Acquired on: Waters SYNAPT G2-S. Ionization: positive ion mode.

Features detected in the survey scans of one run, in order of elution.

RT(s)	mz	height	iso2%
87	245.097	2.6e3	-
87	139.039	2.3e3	-
87	408.185	2.2e3	-
87	261.089	1.7e3	-
87	111.045	1.5e3	-
87	355.100	1.3e3	-
88	244.062	7.7e3	-
88	156.102	7.6e3	-
88	292.118	7.4e3	-
88	328.139	5.8e3	-
88	178.086	4.8e3	-
88	204.069	4.4e3	-
88	163.042	4.4e3	-
88	221.129	3.5e3	-
88	264.123	3.3e3	-
88	279.094	3.0e3	-
88	200.092	3.0e3	-
88	214.107	2.8e3	-
88	312.156	2.2e3	-
88	114.066	2.2e3	-
88	257.060	2.1e3	-
88	332.170	1.8e3	-
88	418.171	1.6e3	-
88	312.192	1.1e3	-
89	209.092	6.8e3	-
89	271.129	6.5e3	-
89	194.118	5.5e3	-
89	323.161	5.4e3	-
89	190.087	5.0e3	-
89	256.118	4.4e3	-
89	164.071	3.7e3	-
89	282.097	2.4e3	-
89	284.112	2.2e3	-
89	100.076	1.8e3	-
89	182.118	1.6e3	-
90	225.124	7.2e3	-
90	375.224	6.6e3	-
90	309.144	6.1e3	-
90	183.065	5.8e3	-
90	165.055	5.8e3	-
90	124.076	5.6e3	-
90	112.076	4.8e3	-
90	126.055	4.7e3	-
90	200.128	4.1e3	-
90	159.029	3.3e3	-
90	257.150	3.2e3	-
90	138.092	3.1e3	-
90	176.071	2.9e3	-
90	353.142	1.8e3	-
90	113.060	1.5e3	-
90	368.096	1.5e3	-
90	230.048	1.4e3	-
90	284.161	8.7e2	-
91	136.076	7.8e3	-
91	239.139	6.4e3	-
91	315.137	6.1e3	-
91	340.187	5.5e3	-
91	313.139	5.0e3	-
91	183.077	4.3e3	-
91	301.139	4.1e3	-
91	326.171	4.0e3	-
91	249.125	3.6e3	-
91	272.124	3.2e3	-
91	294.181	3.0e3	-
91	218.082	2.3e3	-
91	232.099	1.9e3	-
91	338.171	1.7e3	-
91	299.109	1.4e3	-
91	153.055	1.4e3	-
91	324.158	9.7e2	-
91	114.092	9.4e2	-
92	167.082	7.0e3	-
92	198.113	6.1e3	-
92	251.139	5.7e3	-
92	296.161	5.2e3	-
92	336.155	5.1e3	-
92	170.081	4.5e3	-
92	154.087	4.3e3	-
92	307.165	3.7e3	-
92	339.069	3.7e3	-
92	295.128	3.5e3	-
92	295.165	3.3e3	-
92	383.095	3.3e3	-
92	321.075	2.9e3	-
92	193.098	2.5e3	-
92	253.118	2.2e3	-
92	356.134	1.9e3	-
92	165.102	1.6e3	-
92	255.084	1.5e3	-
92	181.049	1.2e3	-
92	139.087	1.2e3	-
92	252.123	1.1e3	-
92	264.087	1.1e3	-
92	284.114	9.9e2	-
92	335.163	9.1e2	-
92	149.108	6.8e2	-
93	327.069	7.0e3	-
93	151.087	5.0e3	-
93	282.181	4.0e3	-
93	248.095	3.5e3	-
93	169.049	2.0e3	-
93	194.081	1.8e3	-
93	300.133	1.2e3	-
93	260.059	8.6e2	-
93	271.165	6.2e2	-
94	152.107	4.3e3	-
94	263.140	3.5e3	-
94	369.081	3.3e3	-
94	315.155	3.3e3	-
94	292.165	3.2e3	-
94	238.108	2.9e3	-
94	174.092	2.2e3	-
94	193.050	1.9e3	-
94	179.082	1.9e3	-
94	218.046	1.7e3	-
95	195.113	6.5e3	-
95	245.150	6.0e3	-
95	231.171	3.8e3	-
95	229.118	3.3e3	-
95	349.140	2.6e3	-
95	176.107	2.4e3	-
95	183.113	2.2e3	-
95	196.060	2.1e3	-
95	296.197	2.0e3	-
95	304.048	2.0e3	-
95	222.113	1.6e3	-
95	217.097	1.4e3	-
95	155.107	1.3e3	-
95	308.196	1.1e3	-
95	331.131	8.2e2	-
95	125.060	8.1e2	-
96	132.102	6.9e3	-
96	174.058	6.2e3	-
96	303.136	6.1e3	-
96	306.145	4.5e3	-
96	251.103	4.0e3	-
96	241.071	3.7e3	-
96	208.061	3.4e3	-
96	177.055	3.4e3	-
96	224.128	3.4e3	-
96	165.093	3.1e3	-
96	186.113	2.9e3	-
96	348.069	2.9e3	-
96	193.134	2.8e3	-
96	171.113	2.5e3	-
96	220.061	2.1e3	-
96	195.065	2.0e3	-
96	173.081	1.8e3	-
96	244.130	1.7e3	-
96	339.156	1.3e3	-
96	341.170	9.7e2	-
97	179.070	7.4e3	-
97	286.140	6.2e3	-
97	213.123	5.8e3	-
97	206.118	5.3e3	-
97	197.092	3.8e3	-
97	240.135	3.6e3	-
97	267.098	3.4e3	-
97	250.144	3.3e3	-
97	197.081	3.2e3	-
97	237.123	3.1e3	-
97	164.107	3.0e3	-
97	223.144	2.8e3	-
97	259.115	2.6e3	-
97	268.130	2.6e3	-
97	283.165	2.5e3	-
97	141.055	2.4e3	-
97	164.038	2.1e3	-
97	266.139	1.2e3	-
97	363.157	1.2e3	-
97	261.091	8.4e2	-
97	221.082	7.9e2	-
97	145.063	7.4e2	-
99	207.065	7.4e3	-
99	151.039	7.4e3	-
99	313.140	6.8e3	-
99	366.114	5.2e3	-
99	146.060	5.1e3	-
99	130.050	4.7e3	-
99	258.079	4.1e3	-
99	139.123	4.1e3	-
99	226.069	4.0e3	-
99	318.165	3.7e3	-
99	225.075	3.2e3	-
99	205.097	2.8e3	-
99	277.118	2.6e3	-
99	360.129	2.6e3	-
99	187.072	2.3e3	-
99	270.098	2.2e3	-
99	219.113	1.4e3	-
99	327.138	1.2e3	-
99	422.201	1.2e3	-
99	239.089	1.1e3	-
99	252.086	1.1e3	-
99	202.087	9.0e2	-
99	266.101	6.4e2	-
100	287.160	6.1e3	-
100	155.071	5.1e3	-
100	148.113	4.6e3	-
100	133.086	4.0e3	-
